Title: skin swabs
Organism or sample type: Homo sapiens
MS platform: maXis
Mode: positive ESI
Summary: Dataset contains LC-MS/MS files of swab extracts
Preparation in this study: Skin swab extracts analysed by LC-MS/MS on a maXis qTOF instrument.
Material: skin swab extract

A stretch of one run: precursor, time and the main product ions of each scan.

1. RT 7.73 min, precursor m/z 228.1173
228.119 100
211.169 15
90.973 12
223.996 9
175.168 8
143.955 7
213.852 6

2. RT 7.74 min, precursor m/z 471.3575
471.363 100
469.335 9
261.217 8
319.257 7
392.331 6
145.097 6
172.042 6
268.699 5
90.062 5
265.246 5
399.255 5
243.206 4
167.103 4
427.353 4
365.237 4
428.358 4
441.797 4
452.319 4
436.339 3
453.350 3
377.313 3
397.272 3
438.236 3
393.235 3
411.350 3
459.290 3
187.134 3
190.167 2
161.098 2
282.236 2
242.034 1

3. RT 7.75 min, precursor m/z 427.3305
427.336 100
95.089 12
93.066 9
425.343 9
243.211 8
103.078 8
177.170 8
163.149 8
368.080 7
425.281 7
175.149 6
249.187 6
131.069 6
215.178 6
253.192 6
384.220 6
379.073 5
278.220 5
175.109 5
339.216 5
344.173 5
409.340 5
281.227 5
203.123 5
381.006 5
228.116 5
385.245 4
229.189 4
257.221 4
365.265 4
408.338 3
322.313 3
215.914 2

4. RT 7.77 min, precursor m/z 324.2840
265.246 100
283.259 75
247.240 72
213.183 40
199.168 27
111.118 24
181.154 23
163.145 22
252.064 22
97.107 22
185.158 21
185.108 21
135.115 20
266.248 20
97.067 20
167.140 19
125.095 19
214.986 16
123.114 15
284.268 15
223.210 14
267.250 14
139.110 13
127.100 13
284.291 12
324.286 12
96.925 12
209.189 11
248.247 11
98.984 11
266.981 11
296.727 10
123.159 9

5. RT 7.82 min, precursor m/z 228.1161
228.118 100
185.984 17
187.093 12
188.128 12

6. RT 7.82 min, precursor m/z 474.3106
474.311 100
103.071 83
161.121 80
307.211 46
472.297 44
131.099 38
263.186 36
335.233 31
135.086 30
231.057 30
472.381 28
137.133 28
188.107 27
185.186 26
191.179 26
247.128 26
347.190 26
472.337 26
343.991 23
98.990 23
217.861 23
169.119 21
471.374 21
219.164 20
227.204 19
317.186 19
170.090 19
253.209 19
435.938 19
364.952 19
153.004 18
435.300 16

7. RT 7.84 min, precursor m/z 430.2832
430.289 100
191.177 23
188.117 12
138.988 10
221.219 10
255.980 10
125.122 10
220.207 9
133.085 9
177.132 9
217.190 8
215.181 8
155.019 8
85.102 7
176.153 7
89.080 7
391.173 7
177.108 7
173.997 6
228.115 6
350.240 6
388.197 6
409.382 6
427.316 6
289.277 5
89.066 5
410.404 5
374.237 4
397.293 4
413.281 4
297.186 3

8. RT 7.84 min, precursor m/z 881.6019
879.631 100
879.518 39
133.090 26
111.065 25
143.101 23
453.274 23
667.723 22
716.949 22
545.363 22
146.982 22
241.174 21
546.477 21
228.125 21
565.327 21
839.565 20
848.441 20
546.366 20
707.176 19
878.576 19
820.535 19
861.999 19
865.170 17
564.042 17
312.249 16
335.225 16
471.333 16
736.970 16
622.395 16
658.358 16
867.516 15
554.242 15
793.579 15
615.357 14
502.599 14
385.235 14
395.224 13

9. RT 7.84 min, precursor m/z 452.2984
129.088 100
101.096 81
441.299 75
105.077 74
298.345 68
389.214 68
219.155 64
228.118 64
411.263 61
310.109 59
113.060 58
303.234 54
448.854 44
229.214 42
450.372 42
115.073 42
406.222 41
433.233 34
111.092 25
99.876 19
300.773 14

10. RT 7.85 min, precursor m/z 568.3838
568.387 100
566.626 41
103.074 19
185.193 13
565.637 13
551.436 12
229.211 10
566.424 10
230.230 9
489.319 8
131.103 8
176.129 7
398.292 7
227.111 7
191.125 7
330.229 7
548.277 7
419.236 7
177.119 7
241.178 6
259.227 6
419.263 6
189.160 6
425.372 6
125.140 6
228.124 6
243.232 6
89.078 6
461.326 5
99.082 5
175.131 5
484.056 5
161.119 5
299.300 5
521.318 5
299.180 5

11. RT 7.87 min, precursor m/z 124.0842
124.085 100
115.963 8
107.060 6

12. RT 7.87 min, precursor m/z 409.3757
109.101 100
270.821 41
363.191 40
283.263 37
367.338 36
97.103 36
189.163 34
219.208 32
245.223 30
349.151 28
369.273 28
259.196 28
205.197 27
347.332 26
370.191 26
123.113 25
207.176 25
338.181 22
367.184 20
229.197 19
407.155 18

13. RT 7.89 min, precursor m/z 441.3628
423.365 100
233.180 73
136.118 62
149.132 54
355.253 52
220.185 51
186.132 50
203.179 50
251.214 48
185.127 47
189.162 45
237.000 44
169.123 44
217.191 44
177.166 41
199.150 41
361.158 39
229.197 37
171.172 36
245.231 35
147.113 34
402.790 34
439.375 33
161.133 33
215.178 32
218.199 32
287.257 32
300.844 32
95.079 31
206.163 31
322.261 31
395.353 29
108.914 29
103.073 28
249.217 28
285.216 28

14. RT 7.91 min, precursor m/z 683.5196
683.529 100
133.085 38
177.112 15
265.162 14
357.339 11
89.062 10
313.309 9
459.285 8
309.191 7
228.121 7
269.281 6
221.140 5
185.186 5
161.115 4
225.257 4
117.089 4
401.355 3
532.849 3
455.338 3
179.116 3
681.452 3
461.303 3
681.020 3
176.117 3
101.095 3
87.049 3
358.321 3
664.491 3
403.228 3
241.151 3
458.219 3
215.199 3
640.918 3
221.195 3
640.005 3
191.123 3

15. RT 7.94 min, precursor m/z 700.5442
700.550 100
133.084 30
698.456 19
683.533 14
639.496 14
563.337 14
371.096 13
412.300 12
131.102 12
299.246 12
628.433 11
698.759 11
307.171 11
499.369 11
685.634 11
610.353 11
177.109 10
229.227 10
471.362 10
361.200 10
641.441 10
359.316 10
649.924 9
551.450 9
221.143 9
397.315 9
194.151 9
582.336 9
103.079 8
115.076 8
387.228 8
697.538 8
524.814 7
228.122 7
627.839 7
370.716 7

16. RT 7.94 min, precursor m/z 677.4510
675.500 100
677.460 81
617.460 26
233.176 6
219.180 6
638.908 6
228.123 6
367.256 6
458.770 5
227.191 5
618.459 5
330.261 5
264.187 5
502.297 5
568.380 5
659.480 5
633.429 4
291.725 4
619.416 4
639.041 4
177.114 4
597.414 4
365.204 4
463.384 4
327.236 4
201.156 3
237.168 3
373.197 3
459.350 3
524.360 3
375.230 3
472.333 3
191.142 3
266.942 3
438.940 3
162.906 3

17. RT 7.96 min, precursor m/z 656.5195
639.505 100
595.482 88
133.083 80
221.139 65
90.065 58
640.509 51
360.281 43
608.312 38
265.167 36
261.149 35
311.004 35
516.280 34
557.170 34
653.431 34
312.302 33
341.197 33
175.138 31
572.934 30
271.259 29
283.259 29
464.163 29
654.456 29
485.160 29
169.196 28
367.219 28
391.185 27
393.225 27
623.821 27
487.325 27
177.116 26
261.256 26
322.015 26
249.167 24
131.069 23
319.008 21
449.411 21

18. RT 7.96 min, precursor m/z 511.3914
261.219 100
319.258 37
127.148 22
262.221 15
320.262 14
319.301 9
372.716 9
379.988 8
303.268 8
172.198 7
178.126 7
175.134 7
301.233 7
104.076 7
509.201 7
219.999 6
373.221 6
219.172 6
233.172 6
158.117 6
217.960 6
250.171 6
329.206 5
177.125 5
215.196 5
449.340 5
228.062 5
405.231 5
401.258 5
193.123 5
230.220 5
503.296 4
334.757 4
509.577 4
234.999 4
412.297 4

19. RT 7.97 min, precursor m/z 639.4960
338.351 100
133.089 70
263.197 65
624.394 56
303.246 53
185.138 50
125.126 48
226.228 48
517.398 47
397.221 45
636.535 45
621.522 44
369.205 42
375.202 42
335.256 41
347.164 41
309.274 40
353.211 40
98.110 39
343.200 39
437.246 37
249.168 36
429.262 35
606.906 35
353.759 35
401.246 35
225.261 33
594.828 33
217.182 33

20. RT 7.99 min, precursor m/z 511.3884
261.221 100
319.266 65
133.089 34
127.151 29
465.421 26
508.424 21
137.110 20
175.137 20
229.227 17
228.118 17
239.238 15
299.197 15
509.582 15
262.229 15
241.152 14
195.121 14
301.248 14
177.118 14
138.899 14
221.149 13
101.053 13
191.150 13
508.585 13
284.180 12
205.138 12
329.198 12
445.794 12
506.654 11
233.171 11
435.272 11
474.377 11
261.744 10
395.949 10
429.927 10
298.349 10
378.309 10

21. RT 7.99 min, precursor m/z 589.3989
228.123 100
191.125 38
281.190 37
519.343 32
323.203 32
263.189 31
101.095 30
101.060 29
530.393 29
161.117 29
125.131 28
235.151 27
372.292 27
544.048 26
279.182 25
301.276 24
172.173 22
243.232 22
352.375 22
479.380 18
415.747 18
436.884 17
240.220 16
587.446 16
579.876 16
87.046 16
103.078 16
272.253 14

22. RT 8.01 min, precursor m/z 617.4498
617.458 100
614.405 6
175.136 5
140.066 5
243.134 4
437.233 4
319.961 4
615.461 4
259.235 4
433.378 4
425.299 4
228.175 4
133.082 4
417.945 3
89.057 3
274.243 3
219.163 3
198.855 3
442.337 3
578.220 3
165.113 3
191.121 3
593.174 3
257.154 3
360.348 3
243.225 3
273.238 3
282.279 2
425.168 2
473.318 2
475.238 2

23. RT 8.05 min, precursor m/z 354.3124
354.317 100
331.303 42
313.292 11
332.309 10
131.088 9
295.276 9
101.040 9
113.079 7
314.287 7
97.101 5
99.064 5
148.081 4
127.154 4
283.246 4
103.058 4
75.026 3
187.156 3
239.238 3
118.031 3
255.869 3
329.290 3
296.274 3
245.226 3
311.268 2
335.226 2
296.895 2
289.136 2
347.204 2
147.076 2
198.232 1
335.116 1
155.097 1
336.312 1
310.320 1

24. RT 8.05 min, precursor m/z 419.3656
195.122 100
133.080 70
155.180 33
107.070 27
89.055 26
133.101 26
108.041 25
228.116 25
382.761 23
351.793 22
331.311 22
195.091 22
141.168 21
313.305 20
195.159 19
300.808 19
404.333 17
287.252 16
165.121 14
193.144 13
353.762 13
133.161 6

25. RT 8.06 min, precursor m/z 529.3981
527.295 100
527.417 100
237.146 84
213.224 79
362.981 74
321.865 74
133.084 72
163.112 72
369.895 70
227.220 66
191.109 65
503.421 64
214.109 62
526.610 62
171.172 60
200.859 56
247.112 55
369.820 45
526.554 45
511.407 43

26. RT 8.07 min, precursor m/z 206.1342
206.138 100
188.125 10
170.118 8
152.106 6
103.076 4
76.075 4
163.092 3
116.948 3
177.098 3
102.070 3
93.889 2
120.065 2

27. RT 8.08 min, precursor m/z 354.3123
331.302 100
313.287 18
332.298 15
314.293 15
331.267 7
101.044 7
337.310 7
123.069 6
296.303 6
267.254 6
147.083 6
139.088 5
99.062 5
336.300 5
127.067 5
102.043 4
167.133 4
317.010 4
352.303 4
141.106 4
155.124 4
295.281 4
332.332 4
339.228 4
349.308 4
296.270 3
285.252 3
319.996 3
113.079 3
77.008 3
258.226 3
173.137 3
351.837 2
129.067 2

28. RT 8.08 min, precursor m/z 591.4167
591.421 100
589.450 9
588.447 7
589.387 6
352.350 5
228.122 4
397.089 4
169.054 4
224.873 4
587.957 4
214.227 3
256.194 3
295.217 3
289.153 3
316.223 3
391.755 3
432.764 3
245.149 3
320.006 3
307.197 3
318.894 3
469.270 3
525.867 3
153.102 3
401.244 2
395.214 2
313.199 2
545.872 2
586.401 2
449.276 2
472.839 2
214.110 2
271.154 2
542.811 2
177.098 2
311.296 2

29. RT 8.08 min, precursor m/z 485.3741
485.381 100
173.156 15
445.902 11
443.285 10
427.279 10
431.315 10
102.066 10
243.178 10
228.120 9
447.413 9
97.100 8
349.251 8
345.217 8
482.294 8
369.336 7
197.205 7
177.166 6
263.090 6
347.292 6
421.795 6
177.107 6
254.832 5
403.200 5
433.215 5
483.356 5
279.991 3
459.096 3
445.355 3
446.668 3
450.236 2
425.364 2

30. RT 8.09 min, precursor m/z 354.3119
354.317 100
331.301 49
113.079 17
99.062 15
313.297 14
332.307 12
295.283 12
333.306 10
149.104 9
103.057 7
125.134 7
349.324 6
187.150 5
114.075 5
127.095 5
154.105 5
98.046 5
128.093 5
77.005 5
102.042 5
298.023 5
299.082 5
232.222 4
257.229 4
314.297 4
337.125 4
337.351 4
147.077 4
140.088 3
310.308 3
243.210 3
280.912 3
237.201 3
145.098 3
170.101 2

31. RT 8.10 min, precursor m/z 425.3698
231.177 100
257.187 85
206.195 42
109.099 42
165.167 42
179.137 41
216.179 33
206.158 33
252.876 33
219.214 32
157.099 29
125.145 28
231.204 28
107.087 28
302.254 28
407.373 27
161.130 27
241.191 26
203.180 26
95.089 25
226.101 24
123.120 24
171.163 24
220.207 24
235.123 24
177.124 23
327.297 23
296.865 21
228.125 20
297.253 17
377.316 17
422.435 17
308.859 16
149.168 14
204.790 14
310.811 14

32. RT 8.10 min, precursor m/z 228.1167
116.071 100
154.046 58
82.945 54
145.949 48
158.963 40
211.125 36
173.146 14

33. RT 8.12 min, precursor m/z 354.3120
354.315 100
331.301 100
314.292 13
313.291 13
295.273 9
332.319 9
101.044 8
228.132 8
97.046 7
272.881 6
113.074 6
127.091 6
103.055 6
329.287 6
191.180 5
242.194 5
329.929 5
294.862 5
163.115 5
147.069 4
336.313 4
173.090 4
216.916 4
312.890 4
290.865 3
336.254 3
117.067 2
287.810 2

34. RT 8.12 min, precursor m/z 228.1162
228.118 100
105.941 23
221.938 14

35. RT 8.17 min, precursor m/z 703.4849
700.475 100
699.976 86
683.132 32
175.132 25
499.275 24
699.518 23
188.102 22
208.101 22
103.071 21
177.110 21
642.428 20
376.196 20
610.597 20
89.021 20
258.247 19
605.224 19
277.229 19
409.772 19
189.116 18
221.169 18
459.282 18
496.788 18
449.269 17
401.329 17
403.341 16
534.870 16
401.675 16
419.228 16
412.185 15
443.324 15
231.084 14
502.286 14
683.482 14
435.266 13
699.478 13
492.989 13

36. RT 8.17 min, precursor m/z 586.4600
261.218 100
569.440 81
262.224 52
583.400 29
570.451 28
568.446 21
584.367 21
582.887 20
89.053 20
113.058 18
184.976 18
433.325 18
177.115 17
249.110 17
314.224 17
181.120 16
319.254 15
320.273 15
435.358 15
269.087 15
405.207 14
419.222 14
441.801 14
263.212 14
237.165 13
494.067 13
148.119 13
197.117 13
145.118 13
524.361 13
571.431 13
317.188 13
299.291 12
129.126 11
187.005 11
312.029 10

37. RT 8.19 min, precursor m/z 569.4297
261.220 100
566.624 82
567.627 48
319.263 38
569.438 35
262.223 16
135.081 13
377.311 11
193.121 10
177.129 9
320.274 8
228.120 8
263.228 8
221.151 7
567.379 7
321.249 6
163.107 6
508.552 6
140.067 5
181.105 5
309.215 5
475.250 5
228.207 5
117.089 5
136.083 5
178.113 5
193.093 5
321.305 5
134.065 5
191.135 5
301.259 4
121.062 4
539.877 4
133.064 4
338.266 4
253.164 4

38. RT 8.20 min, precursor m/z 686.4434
175.133 100
353.282 88
186.124 78
684.465 76
117.089 72
683.644 68
233.185 65
228.120 65
273.198 61
578.656 58
101.094 54
610.114 48
179.115 47
679.431 46
683.459 44
447.293 43
221.129 43
684.938 43
684.404 42
257.189 40
313.192 40
302.004 36
321.736 35
287.261 34
484.751 34
681.465 34
661.450 33
286.073 30
354.275 30
410.310 30

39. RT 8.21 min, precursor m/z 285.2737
228.119 100
139.119 25
256.221 21
135.122 20
115.072 19
214.179 18
267.269 17
97.100 17
255.130 16
266.249 15
202.181 14
271.245 8
243.877 6
80.944 6
243.906 3

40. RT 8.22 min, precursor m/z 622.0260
620.411 100
622.027 50
619.427 23
619.927 12
540.011 11
269.939 8
287.944 6
595.349 6
393.977 5
83.089 5
351.958 5
219.173 5
208.962 5
165.086 4
195.114 4
329.953 4
87.081 4
270.974 4
117.087 4
371.369 4
475.990 4
101.061 4
134.095 4
143.102 4
407.270 4
177.111 4
133.080 4
331.943 4
253.291 4
244.985 4
251.926 4
89.066 3
567.357 3
317.205 3
477.991 3
601.039 3
